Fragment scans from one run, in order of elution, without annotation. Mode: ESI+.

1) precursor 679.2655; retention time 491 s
337.1136 <0.49> / 338.1143 <0.09> /
365.1448 <1.00> / 366.1476 <0.21>

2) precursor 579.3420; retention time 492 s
162.9826 <0.08> / 180.9937 <0.45> /
199.0043 <0.10> / 219.0094 <0.07> /
235.0056 <0.38> / 237.0577 <0.10> /
244.9902 <0.22> / 263.0014 <1.00> /
264.0046 <0.09> / 319.0658 <0.14>

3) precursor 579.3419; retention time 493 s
152.9987 <0.07> / 162.9827 <0.08> /
180.9940 <0.47> / 199.0052 <0.11> /
235.0061 <0.39> / 237.0588 <0.09> /
244.9908 <0.21> / 263.0016 <1.00> /
264.0051 <0.09> / 319.0652 <0.16>

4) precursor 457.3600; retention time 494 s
109.0297 <0.03> / 127.0407 <0.04> /
149.0643 <0.04> / 153.0215 <0.08> /
197.0126 <0.05> / 199.0302 <0.19> /
217.0450 <0.03> / 455.3521 <0.03> /
457.3620 <1.00>

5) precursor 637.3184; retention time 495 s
147.1205 <0.07> / 337.0319 <0.22> /
393.0952 <0.31> / 394.0988 <0.05> /
525.1928 <0.32> / 526.1951 <0.07> /
581.2558 <1.00> / 582.2594 <0.36> /
583.2607 <0.06> / 637.3185 <0.39>

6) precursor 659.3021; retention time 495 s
136.0643 <0.03> / 581.2535 <0.03> /
601.3233 <0.03> / 639.3224 <0.03> /
657.4694 <0.13> / 659.3021 <1.00>

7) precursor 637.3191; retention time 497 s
147.1210 <0.07> / 337.0318 <0.26> /
393.0956 <0.34> / 394.1011 <0.07> /
469.1266 <0.06> / 525.1913 <0.31> /
526.1978 <0.10> / 581.2554 <1.00> /
582.2576 <0.27> / 637.3202 <0.36>

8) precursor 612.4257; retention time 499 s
180.9952 <0.04> / 245.1050 <0.02> /
269.1454 <0.02> / 275.0265 <0.02> /
315.1049 <0.05> / 389.1734 <0.01> /
561.2476 <0.01> / 609.3328 <0.01> /
609.9249 <0.01> / 612.4259 <1.00>

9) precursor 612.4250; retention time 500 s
180.9919 <0.01> / 209.0591 <0.01> /
269.1438 <0.02> / 283.2693 <0.01> /
315.1039 <0.03> / 418.2502 <0.01> /
447.3033 <0.02> / 609.3457 <0.03> /
609.4146 <0.01> / 612.4250 <1.00>

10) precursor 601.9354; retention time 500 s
179.0717 <0.34> / 259.0404 <0.42> /
315.1038 <1.00> / 316.1071 <0.18> /
471.1856 <0.25> / 499.2515 <0.31> /
501.2678 <0.11> / 527.2482 <0.49> /
545.2599 <0.55> / 546.2645 <0.15>

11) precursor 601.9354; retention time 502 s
117.0925 <0.20> / 179.0730 <0.28> /
259.0388 <0.46> / 315.1031 <1.00> /
365.1428 <0.24> / 471.1859 <0.28> /
499.2506 <0.23> / 505.3391 <0.16> /
527.2469 <0.38> / 545.2589 <0.42>

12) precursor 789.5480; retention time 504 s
309.2790 <0.02> / 337.1141 <0.03> /
477.3474 <0.02> / 551.3271 <0.07> /
552.3357 <0.02> / 787.4602 <0.02> /
789.5485 <1.00>

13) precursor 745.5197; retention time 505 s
310.2913 <0.02> / 311.2845 <0.01> /
742.5134 <0.01> / 743.4224 <0.01> /
743.4692 <0.01> / 745.5204 <1.00>

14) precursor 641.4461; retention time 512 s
117.0925 <0.02> / 313.2046 <0.01> /
325.2032 <0.08> / 326.2138 <0.02> /
337.1128 <0.05> / 447.2963 <0.01> /
639.3964 <0.01> / 639.4446 <0.01> /
639.8990 <0.01> / 641.4466 <1.00>

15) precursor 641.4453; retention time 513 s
117.0949 <0.02> / 157.1053 <0.01> /
175.1359 <0.01> / 325.2057 <0.06> /
326.2106 <0.01> / 337.1097 <0.04> /
447.3003 <0.01> / 505.3424 <0.01> /
639.3816 <0.01> / 641.4454 <1.00>

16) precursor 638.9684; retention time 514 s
117.0939 <0.45> / 297.2856 <0.25> /
309.2820 <0.45> / 325.2063 <1.00> /
337.1097 <0.82> / 389.2581 <0.40> /
447.3009 <0.30> / 505.3393 <0.29> /
637.3597 <0.23> / 637.4272 <0.25>

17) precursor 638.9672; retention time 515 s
117.0939 <0.35> / 175.1380 <0.61> /
309.2878 <0.66> / 325.2039 <1.00> /
337.1086 <0.81> / 389.2597 <0.48> /
447.2896 <0.40> / 448.3051 <0.38> /
505.3398 <0.42> / 637.4086 <0.38>

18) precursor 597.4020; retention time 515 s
115.0794 <0.05> / 574.3953 <0.05> /
574.9024 <0.08> / 595.3698 <0.05> /
597.3981 <1.00>

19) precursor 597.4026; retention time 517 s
261.1384 <0.04> / 315.1034 <0.04> /
574.4066 <0.11> / 574.8965 <0.05> /
595.3644 <0.04> / 597.4010 <1.00>

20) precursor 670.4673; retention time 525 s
117.0936 <0.01> / 175.1340 <0.01> /
325.2063 <0.02> / 365.1434 <0.01> /
389.2594 <0.01> / 505.3459 <0.01> /
563.3859 <0.01> / 667.4001 <0.02> /
668.3990 <0.01> / 670.4664 <1.00>

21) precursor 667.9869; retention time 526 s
117.0941 <0.98> / 175.1348 <0.91> /
186.1281 <0.55> / 233.1844 <0.60> /
325.2083 <0.45> / 365.1460 <1.00> /
389.2567 <0.56> / 447.3015 <0.64> /
621.4279 <0.36> / 664.4634 <0.53>

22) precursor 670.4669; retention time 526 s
117.0930 <0.01> / 157.1071 <0.01> /
325.2050 <0.01> / 365.1457 <0.01> /
389.2654 <0.01> / 447.2950 <0.01> /
505.3415 <0.01> / 563.3824 <0.01> /
667.4109 <0.01> / 670.4668 <1.00>

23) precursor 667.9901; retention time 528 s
117.0945 <1.00> / 313.2036 <0.38> /
325.2058 <0.48> / 337.1154 <0.45> /
365.1429 <0.41> / 389.2605 <0.87> /
447.3039 <0.78> / 505.3404 <0.50> /
621.4271 <0.71> / 665.5017 <0.34>

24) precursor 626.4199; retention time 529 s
479.0030 <0.05> / 541.0177 <0.08> /
622.0368 <0.06> / 623.0422 <1.00> /
624.0453 <0.25> / 626.4205 <0.44>

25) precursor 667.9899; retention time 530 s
117.0920 <0.36> / 157.1072 <0.24> /
175.1375 <0.28> / 325.2069 <0.38> /
331.2152 <0.24> / 365.1429 <1.00> /
389.2557 <0.70> / 407.2110 <0.33> /
447.2947 <0.41> / 666.4494 <0.23>

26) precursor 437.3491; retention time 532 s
147.1228 <0.02> / 173.1386 <0.03> /
419.3416 <0.04> / 437.3490 <1.00>

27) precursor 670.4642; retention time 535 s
169.0155 <0.05> / 197.0068 <0.03> /
326.2069 <0.02> / 365.1417 <0.04> /
407.2114 <0.04> / 667.4171 <0.08> /
667.7673 <0.03> / 668.4410 <0.04> /
668.9510 <0.03> / 670.4639 <1.00>

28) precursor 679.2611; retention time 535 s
117.0928 <0.07> / 175.1358 <0.05> /
337.1122 <0.41> / 338.1148 <0.09> /
365.1423 <1.00> / 366.1461 <0.24>

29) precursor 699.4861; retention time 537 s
117.0928 <0.03> / 175.1397 <0.01> /
311.2984 <0.02> / 337.1155 <0.01> /
389.2570 <0.01> / 390.2563 <0.01> /
447.3036 <0.01> / 505.3435 <0.01> /
563.3821 <0.01> / 699.4860 <1.00>

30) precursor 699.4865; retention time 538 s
117.0920 <0.02> / 175.1361 <0.01> /
313.2059 <0.01> / 331.2158 <0.01> /
337.1079 <0.01> / 389.2603 <0.01> /
447.2988 <0.01> / 505.3445 <0.01> /
563.3860 <0.01> / 699.4853 <1.00>

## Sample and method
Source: Homo sapiens
Instrument: maXis
Preparation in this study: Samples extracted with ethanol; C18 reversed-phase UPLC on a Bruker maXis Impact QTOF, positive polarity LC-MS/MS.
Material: skin swab
Method: C18 RP-UPLC maXis Impact positive mode
Clinical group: healthy late preterm infant
